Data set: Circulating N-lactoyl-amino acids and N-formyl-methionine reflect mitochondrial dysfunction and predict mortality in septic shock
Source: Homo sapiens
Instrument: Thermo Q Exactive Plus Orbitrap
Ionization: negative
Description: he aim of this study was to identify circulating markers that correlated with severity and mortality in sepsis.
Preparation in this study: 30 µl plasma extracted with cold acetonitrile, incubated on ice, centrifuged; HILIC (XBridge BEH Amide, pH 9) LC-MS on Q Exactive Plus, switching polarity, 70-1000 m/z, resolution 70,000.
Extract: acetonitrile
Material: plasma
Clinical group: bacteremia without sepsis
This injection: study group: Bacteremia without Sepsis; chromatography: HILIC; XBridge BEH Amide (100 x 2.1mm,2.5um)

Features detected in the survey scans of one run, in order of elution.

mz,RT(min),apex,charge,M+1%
146.095,8.19,4.7e4,-,-
177.040,8.19,4.4e4,-,-
193.035,8.19,4.3e4,-,-
327.201,8.19,4.1e4,-,-
325.162,8.19,3.9e4,-,-
197.093,8.19,3.5e4,-,-
281.110,8.19,3.3e4,-,-
397.045,8.19,2.9e4,-,-
265.057,8.21,1.1e5,-,-
313.186,8.21,1.1e5,-,-
267.094,8.21,7.1e4,-,-
229.081,8.21,3.9e4,-,-
146.966,8.21,3.5e4,-,-
247.166,8.23,2.9e4,-,-
433.026,8.25,2.9e4,-,-
227.101,8.30,2.2e5,-,-
96.978,8.30,2.6e4,-,-
120.057,8.40,4.0e4,-,-
161.093,8.40,3.1e4,-,-
72.993,8.42,1.0e5,-,-
147.947,8.46,3.3e4,-,-
116.929,8.53,7.1e5,-,-
173.130,8.57,9.7e4,-,-
114.936,8.68,4.6e4,-,-
276.950,8.68,3.7e4,-,-
368.976,8.70,3.4e4,-,-
439.033,8.70,2.6e4,-,-
340.924,8.76,2.8e4,-,-
165.019,8.79,5.8e4,-,-
191.011,8.83,6.4e4,-,-
590.005,8.87,3.6e4,-,-
191.029,8.93,7.3e4,-,-
508.001,8.96,8.6e4,-,-
288.950,8.98,3.1e4,-,-
344.023,9.00,3.2e4,-,-
523.975,9.02,2.9e4,-,-
200.986,9.04,1.7e5,-,-
688.997,9.04,4.3e4,-,-
343.783,9.04,2.5e4,-,-
342.000,9.06,8.0e5,1,13
425.998,9.06,2.4e5,-,-
190.036,9.06,1.8e5,-,-
463.954,9.06,1.5e5,-,-
465.991,9.06,7.4e4,-,-
294.994,9.06,6.9e4,-,-
543.968,9.06,4.8e4,-,-
710.979,9.06,4.2e4,1,45
567.939,9.06,4.2e4,-,-
583.913,9.06,3.9e4,-,-
111.009,9.08,5.4e5,-,-
461.965,9.08,1.1e5,1,16
293.997,9.08,2.5e4,-,-
191.013,9.11,6.6e4,-,-
118.952,9.11,4.9e4,-,-
116.983,9.11,2.9e4,-,-
294.179,9.13,3.4e4,-,-
103.920,9.13,2.5e4,-,-
344.017,9.15,9.4e4,-,-
344.013,9.15,6.6e4,-,-
191.012,9.17,5.8e4,-,-
504.012,9.19,2.6e4,-,-
485.936,9.21,7.5e4,-,-
427.002,9.21,3.7e4,-,-
483.946,9.21,2.8e4,-,-
112.012,9.26,3.3e4,-,-
477.939,9.26,2.6e4,-,-
191.027,9.32,5.1e4,-,-
120.038,9.32,3.9e4,-,-
166.015,9.32,3.0e4,-,-
300.005,9.34,4.8e4,-,-
191.108,9.34,3.0e4,-,-
191.012,9.43,4.6e4,-,-
625.971,9.45,3.0e4,-,-
320.914,9.45,2.9e4,-,-
244.113,9.47,3.4e4,-,-
90.028,9.51,4.2e4,-,-
172.950,9.56,2.8e4,-,-
260.976,9.77,2.2e5,-,-
78.959,9.84,4.4e5,-,-
172.951,9.93,3.0e4,-,-
198.984,10.01,3.0e4,-,-
172.950,10.12,3.1e4,-,-
380.935,10.17,5.6e4,-,-
216.928,10.19,1.0e5,-,-
173.957,10.30,4.1e5,-,-
364.961,10.43,9.6e4,-,-
278.932,10.49,5.7e4,-,-
198.918,10.49,3.1e4,-,-
223.020,10.58,1.9e5,-,-
340.924,10.58,3.3e4,-,-
247.990,10.62,5.5e4,-,-
278.001,10.62,4.5e4,-,-
166.984,10.71,6.2e5,-,-
143.991,10.78,2.7e4,-,-
178.973,11.00,5.3e5,-,-
446.964,11.02,3.4e4,-,-
172.951,11.02,3.1e4,-,-
360.935,11.04,4.2e4,-,-
305.023,11.06,9.4e4,-,-
91.030,11.11,1.5e5,-,-
